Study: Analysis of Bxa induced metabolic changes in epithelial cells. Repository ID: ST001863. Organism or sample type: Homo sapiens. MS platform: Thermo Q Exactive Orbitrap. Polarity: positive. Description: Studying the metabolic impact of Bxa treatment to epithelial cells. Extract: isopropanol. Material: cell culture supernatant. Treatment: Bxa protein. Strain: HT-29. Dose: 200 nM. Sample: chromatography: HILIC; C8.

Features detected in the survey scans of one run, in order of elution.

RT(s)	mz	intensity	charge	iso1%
468	233.975	4.0e4	-	-
468	687.336	3.0e4	-	-
468	174.886	2.8e4	-	-
468	532.338	2.5e4	-	-
468	320.076	2.3e4	-	-
469	282.120	1.4e5	1	13
469	188.068	1.3e5	-	-
469	293.012	1.2e5	1	8
469	301.963	1.2e5	-	-
469	361.000	5.3e4	-	-
469	88.039	4.4e4	-	-
469	323.893	2.8e4	-	-
469	299.053	4.3e4	-	-
469	341.022	3.6e4	-	-
469	307.919	3.2e4	-	-
469	359.042	2.7e4	-	-
469	172.094	2.1e5	1	7
469	180.894	9.0e4	-	-
469	558.296	6.0e4	1	27
469	158.912	2.3e4	-	-
469	245.150	2.3e4	-	-
469	218.001	2.2e4	-	-
469	345.026	2.2e4	-	-
469	369.950	2.0e4	-	-
470	675.336	6.9e4	1	29
470	164.128	5.0e4	-	-
470	164.920	3.8e4	-	-
470	142.939	3.6e4	-	-
470	546.296	3.4e4	1	30
470	677.295	3.3e4	1	30
470	691.310	2.9e4	1	43
470	180.904	2.3e4	-	-
470	542.323	2.2e4	1	30
470	255.098	9.5e4	1	11
470	661.321	6.2e4	1	31
470	659.362	5.8e4	1	29
470	285.989	5.7e4	-	-
470	645.347	4.2e4	1	31
470	520.340	4.1e4	1	41
470	437.207	2.2e4	-	-
470	548.348	2.1e4	1	34
470	152.071	1.5e5	-	-
470	510.392	3.1e4	1	35
471	123.055	4.5e4	-	-
471	248.882	2.0e4	-	-
471	171.084	1.5e5	1	5
471	618.257	6.1e4	1	27
471	508.340	3.5e4	1	37
471	104.107	3.2e4	-	-
472	378.901	2.0e4	-	-
472	602.284	1.8e5	1	27
472	152.071	1.5e5	-	-
472	536.303	3.6e4	-	-
472	90.977	3.5e4	-	-
472	670.271	2.8e4	1	33
472	310.913	2.4e4	-	-
472	226.952	1.1e5	-	-
472	158.964	4.0e4	-	-
472	294.155	2.7e4	-	-
472	727.350	2.0e4	1	35
473	586.310	2.1e5	1	26
473	148.097	6.9e4	-	-
473	629.352	6.3e4	1	33
473	654.297	4.4e4	1	23
473	697.339	4.0e4	1	29
473	645.326	3.5e4	1	38
473	194.118	2.6e4	-	-
473	270.156	2.0e4	-	-
473	120.102	1.2e5	-	-
473	244.154	5.2e4	1	10
473	300.004	3.8e4	-	-
473	345.005	2.7e4	-	-
473	301.942	1.0e5	-	-
473	532.281	8.9e4	1	27
473	359.021	5.7e4	-	-
473	374.995	2.8e4	-	-
473	291.033	2.8e4	-	-
473	546.333	2.6e4	1	34
473	584.294	2.3e4	-	-
474	360.958	2.9e4	-	-
474	530.359	2.8e4	1	33
474	649.068	2.4e4	-	-
474	412.972	2.3e4	-	-
474	516.307	9.6e4	1	28
474	508.377	6.0e4	1	27
474	217.980	2.7e4	-	-
474	480.959	2.6e4	-	-
474	396.998	5.3e4	-	-
474	464.985	4.0e4	-	-
474	160.108	3.2e4	-	-
474	524.001	3.2e4	-	-
474	591.989	2.7e4	-	-
475	344.984	2.0e5	1	7
475	165.967	2.0e5	1	4
475	276.997	9.2e4	-	-
475	635.031	4.2e4	1	19
475	678.073	4.1e4	1	24
475	456.014	3.6e4	-	-
475	454.077	3.1e4	-	-
475	687.044	2.4e4	-	-
475	142.948	2.2e4	-	-
475	470.050	2.2e4	-	-
475	692.110	2.1e4	-	-
475	388.026	8.9e4	-	-
475	202.006	7.4e4	-	-
475	483.082	5.0e4	-	-
475	576.015	4.4e4	-	-
475	504.307	3.7e4	1	26
475	730.087	3.4e4	-	-
475	567.044	3.4e4	1	20
475	402.063	3.3e4	-	-
475	520.281	2.5e4	-	-
475	482.325	1.0e5	1	27
475	440.040	9.3e4	1	10
475	381.024	8.6e4	-	-
475	551.070	8.5e4	1	17
475	357.088	6.2e4	1	17
475	449.011	5.4e4	-	-
475	560.041	4.7e4	-	-
475	228.196	3.4e4	-	-
475	628.028	2.2e4	-	-
475	373.062	2.2e4	-	-
476	662.099	9.3e4	1	19
476	151.991	2.8e4	-	-
476	782.100	2.3e4	-	-
476	508.027	6.0e4	1	13
476	594.112	5.3e4	1	19
476	275.059	4.2e4	-	-
476	705.141	3.5e4	1	36
476	773.129	3.3e4	1	25
476	565.106	3.3e4	1	15
476	633.094	2.5e4	-	-
476	608.149	2.2e4	-	-
476	424.066	1.9e5	1	11
476	535.096	1.5e5	1	14
476	467.108	1.5e5	1	14
476	646.125	1.4e5	1	22
476	492.054	1.0e5	1	12
476	578.138	1.0e5	1	17
476	689.168	7.3e4	1	19
476	619.057	7.1e4	-	-
476	386.089	4.9e4	1	13
476	757.155	4.4e4	1	22
476	84.911	4.2e4	-	-
476	524.105	2.2e4	-	-
476	654.113	2.2e4	2	44
476	347.018	2.1e4	-	-
477	435.058	1.2e5	1	15
477	603.083	1.1e5	1	17
477	714.113	5.1e4	1	21
477	457.040	4.6e4	1	14
477	671.071	3.5e4	-	-
477	497.119	2.6e4	-	-
477	676.136	3.2e4	1	26
477	367.992	1.3e5	1	8
477	389.974	5.9e4	1	11
477	344.014	2.9e4	-	-
477	405.948	2.5e4	-	-
478	482.361	1.5e5	1	26
478	383.966	3.5e4	-	-
478	218.139	2.3e4	-	-
478	247.140	1.5e5	1	10
478	504.343	8.9e4	1	22
478	572.330	2.8e4	1	34
479	90.091	8.7e4	-	-
479	343.047	5.6e4	-	-
479	520.317	4.3e4	1	33
479	490.291	8.1e4	1	23
479	506.265	7.0e4	1	26
479	172.094	6.4e4	-	-
479	158.118	2.3e4	-	-
479	468.309	9.0e4	1	29
479	242.926	8.1e4	-	-
479	558.278	3.9e4	1	22
479	330.301	2.7e4	1	26
479	258.900	2.4e4	-	-
479	164.930	2.2e4	-	-
479	526.432	2.0e4	-	-
480	226.952	1.1e5	-	-
480	158.092	7.4e4	-	-
480	266.152	3.4e4	-	-
480	399.251	2.7e4	-	-
480	196.048	2.3e4	-	-
480	163.133	1.0e5	-	-
480	144.982	7.2e4	-	-
480	141.000	2.5e4	-	-
480	86.060	2.3e4	-	-
480	185.115	2.0e4	-	-
480	215.093	1.2e5	-	-
480	316.321	1.1e5	1	20
480	158.027	8.3e4	1	10
480	106.086	7.4e4	-	-
480	289.293	5.3e4	-	-
480	176.029	4.3e4	-	-
480	146.980	3.4e4	-	-
481	301.052	3.8e4	-	-
481	285.078	3.3e4	-	-
481	314.994	7.7e4	-	-
481	254.136	6.2e4	1	14
481	342.063	3.7e4	-	-
